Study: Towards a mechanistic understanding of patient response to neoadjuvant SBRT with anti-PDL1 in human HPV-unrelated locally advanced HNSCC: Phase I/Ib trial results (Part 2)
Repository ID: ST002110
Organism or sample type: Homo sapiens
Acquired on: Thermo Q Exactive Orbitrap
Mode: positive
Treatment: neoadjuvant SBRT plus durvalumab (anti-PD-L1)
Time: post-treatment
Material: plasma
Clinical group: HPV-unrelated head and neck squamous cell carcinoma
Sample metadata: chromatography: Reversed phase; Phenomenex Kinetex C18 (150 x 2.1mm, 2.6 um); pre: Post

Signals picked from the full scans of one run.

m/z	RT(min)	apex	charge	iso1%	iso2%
72.044	2.65	5.0e3	-	-	-
120.056	2.65	4.0e3	-	-	-
352.321	2.65	3.2e3	-	-	-
753.053	2.65	2.6e3	-	-	-
85.067	2.65	2.5e3	-	-	-
78.031	2.65	1.3e3	-	-	-
163.001	2.66	2.7e3	-	-	-
133.033	2.66	1.7e3	-	-	-
324.326	2.67	1.7e4	1	23	-
228.232	2.67	4.3e3	-	-	-
407.748	2.67	3.4e3	-	-	-
119.090	2.67	2.7e3	-	-	-
142.123	2.67	2.3e3	-	-	-
112.021	2.67	2.2e3	-	-	-
781.616	2.67	2.2e3	-	-	-
120.025	2.68	4.2e3	-	-	-
544.339	2.70	2.6e4	1	29	-
566.321	2.70	5.1e3	-	-	-
717.590	2.70	3.3e3	-	-	-
747.572	2.70	2.6e3	-	-	-
130.086	2.70	2.5e3	-	-	-
819.571	2.70	2.5e3	-	-	-
781.052	2.70	2.4e3	-	-	-
636.758	2.70	2.2e3	-	-	-
755.069	2.70	1.9e3	-	-	-
774.540	2.70	1.8e3	-	-	-
571.460	2.70	1.8e3	-	-	-
114.016	2.70	1.7e3	-	-	-
793.591	2.70	1.6e3	-	-	-
326.378	2.70	1.6e3	-	-	-
208.020	2.70	1.4e3	-	-	-
215.983	2.71	1.5e4	-	-	-
104.107	2.71	1.2e4	-	-	-
494.323	2.71	1.1e4	1	29	-
174.957	2.71	8.9e3	-	-	-
300.289	2.71	4.9e3	-	-	-
800.672	2.71	4.5e3	1	44	-
590.321	2.71	4.2e3	-	-	-
248.169	2.71	2.0e3	-	-	-
531.386	2.71	1.9e3	-	-	-
90.091	2.71	1.8e3	-	-	-
137.096	2.71	1.6e3	-	-	-
813.683	2.72	2.7e4	-	-	-
568.339	2.72	1.6e4	1	33	-
226.012	2.72	1.4e4	1	11	-
734.568	2.72	1.2e4	-	-	-
156.991	2.72	8.2e3	-	-	-
795.608	2.72	6.4e3	-	-	-
769.592	2.72	6.3e3	-	-	-
487.360	2.72	4.9e3	-	-	-
797.587	2.72	4.9e3	-	-	-
751.572	2.72	3.2e3	-	-	-
98.984	2.72	3.0e3	-	-	-
797.085	2.72	2.8e3	-	-	-
106.950	2.72	2.8e3	-	-	-
807.067	2.72	2.7e3	-	-	-
311.255	2.72	2.6e3	-	-	-
252.174	2.72	2.1e3	-	-	-
771.606	2.72	2.0e3	-	-	-
758.569	2.73	3.4e5	-	-	-
703.574	2.73	1.9e5	1	43	-
786.600	2.73	1.3e5	1	50	-
139.988	2.73	5.1e4	-	-	-
725.556	2.73	3.9e4	-	-	-
809.587	2.73	3.1e4	-	-	-
223.988	2.73	2.6e4	-	-	-
732.553	2.73	2.1e4	1	40	-
675.543	2.73	2.0e4	1	42	18
181.014	2.73	1.9e4	-	-	-
729.590	2.73	1.4e4	1	45	-
355.281	2.73	1.3e4	1	20	-
438.378	2.73	1.2e4	1	21	-
399.308	2.73	1.1e4	1	23	-
830.566	2.73	1.0e4	1	52	-
350.326	2.73	9.3e3	1	27	-
443.334	2.73	9.0e3	-	-	-
183.010	2.73	8.4e3	-	-	-
763.595	2.73	5.4e3	-	-	-
333.299	2.73	4.9e3	-	-	-
178.991	2.73	4.4e3	-	-	-
753.588	2.73	4.2e3	-	-	-
797.623	2.73	4.1e3	-	-	-
209.013	2.73	4.1e3	-	-	-
755.540	2.73	4.0e3	-	-	-
112.021	2.73	4.0e3	-	-	-
773.653	2.73	3.8e3	-	-	-
614.483	2.73	3.8e3	-	-	-
395.356	2.73	3.2e3	-	-	-
742.537	2.73	2.9e3	-	-	-
401.264	2.73	2.9e3	-	-	-
483.408	2.73	2.9e3	-	-	-
226.216	2.73	2.5e3	-	-	-
305.303	2.73	2.3e3	-	-	-
366.373	2.73	1.9e3	-	-	-
368.388	2.73	2.4e3	-	-	-
360.362	2.73	2.3e3	-	-	-
421.352	2.73	2.0e3	-	-	-
221.994	2.73	1.8e3	-	-	-
192.138	2.73	1.4e3	-	-	-
89.115	2.73	1.2e3	-	-	-
140.082	2.74	3.7e4	-	-	-
112.018	2.74	2.7e4	-	-	-
163.098	2.74	1.7e4	-	-	-
152.082	2.74	7.3e3	-	-	-
120.055	2.74	4.8e3	-	-	-
141.102	2.74	3.2e3	-	-	-
743.068	2.74	2.2e3	-	-	-
116.082	2.74	1.7e3	-	-	-
142.986	2.74	1.2e3	-	-	-
111.020	2.75	7.7e4	-	-	-
105.953	2.75	4.2e4	-	-	-
132.531	2.75	1.9e4	-	-	-
84.057	2.75	1.6e4	-	-	-
482.360	2.75	7.7e3	-	-	-
111.522	2.75	7.5e3	-	-	-
526.430	2.75	7.0e3	1	37	-
210.128	2.75	6.3e3	-	-	-
79.990	2.75	6.2e3	-	-	-
570.457	2.75	5.4e3	-	-	-
113.017	2.75	3.6e3	-	-	-
798.538	2.75	2.6e3	-	-	-
230.140	2.75	1.2e3	-	-	-
818.566	2.76	3.3e3	-	-	-
178.949	2.76	2.3e3	-	-	-
98.071	2.77	5.2e3	-	-	-
91.504	2.77	2.7e3	-	-	-
483.363	2.78	2.7e3	-	-	-
531.386	2.78	2.0e3	-	-	-
407.748	2.78	1.9e3	-	-	-
454.292	2.79	1.9e4	1	24	-
468.308	2.79	1.6e4	1	28	-
394.352	2.79	1.2e4	-	-	-
482.404	2.79	9.1e3	-	-	-
140.986	2.79	5.9e3	-	-	-
208.015	2.79	5.0e3	-	-	-
377.326	2.79	4.5e3	-	-	-
107.070	2.79	3.3e3	-	-	-
132.102	2.79	2.1e3	-	-	-
707.541	2.79	1.9e3	-	-	-
135.117	2.79	1.8e3	-	-	-
858.594	2.79	1.5e3	-	-	-
214.180	2.79	1.5e3	-	-	-
112.519	2.79	2.8e3	-	-	-
151.097	2.79	2.6e3	-	-	-
139.050	2.79	1.5e3	-	-	-
151.131	2.80	1.4e3	-	-	-
86.060	2.81	1.8e3	-	-	-
181.930	2.81	1.5e3	-	-	-
182.154	2.81	1.5e3	-	-	-
105.953	2.82	4.0e4	-	-	-
111.519	2.82	3.5e4	-	-	-
705.581	2.82	2.0e4	-	-	-
480.308	2.82	1.8e4	-	-	-
102.055	2.82	5.4e3	-	-	-
502.290	2.82	5.1e3	-	-	-
727.566	2.82	5.0e3	-	-	-
697.525	2.82	4.5e3	-	-	-
490.290	2.82	4.3e3	-	-	-
706.537	2.82	4.1e3	-	-	-
219.976	2.82	3.7e3	-	-	-
400.764	2.82	3.6e3	-	-	-
764.556	2.82	3.3e3	1	72	-
352.291	2.82	3.2e3	-	-	-
745.556	2.82	3.1e3	-	-	-
531.407	2.82	3.0e3	-	-	-
550.628	2.82	2.4e3	-	-	-
772.617	2.82	1.8e3	-	-	-
182.018	2.82	1.8e3	-	-	-
360.362	2.82	1.6e3	-	-	-
81.045	2.83	6.3e4	-	-	-
113.071	2.83	4.3e4	-	-	-
110.071	2.83	7.1e3	-	-	-
85.076	2.83	2.7e3	-	-	-
130.050	2.83	1.5e3	-	-	-
272.221	2.83	1.3e3	-	-	-
269.226	2.84	1.7e5	1	22	-
700.571	2.84	5.9e3	-	-	-
476.274	2.84	3.4e3	-	-	-
836.668	2.84	3.3e3	-	-	-
553.389	2.84	2.9e3	-	-	-
770.061	2.84	2.6e3	-	-	-
125.000	2.84	2.4e3	-	-	-
728.559	2.84	2.3e3	-	-	-
722.554	2.84	2.0e3	-	-	-
781.589	2.84	1.8e3	-	-	-
407.748	2.84	1.6e3	-	-	-
364.357	2.84	1.6e3	-	-	-
544.339	2.85	1.1e5	1	29	-
566.321	2.85	2.7e4	1	31	-
542.321	2.85	7.9e3	-	-	-
752.557	2.85	5.5e3	-	-	-
481.311	2.85	3.5e3	-	-	-
520.339	2.85	3.3e4	1	29	-
754.060	2.85	3.6e3	1	62	-
121.023	2.85	2.2e3	-	-	-
256.263	2.86	1.1e4	-	-	-
839.635	2.86	1.9e3	-	-	-
145.170	2.86	1.5e3	-	-	-
512.334	2.88	5.8e3	-	-	-
766.060	2.88	2.2e3	-	-	-
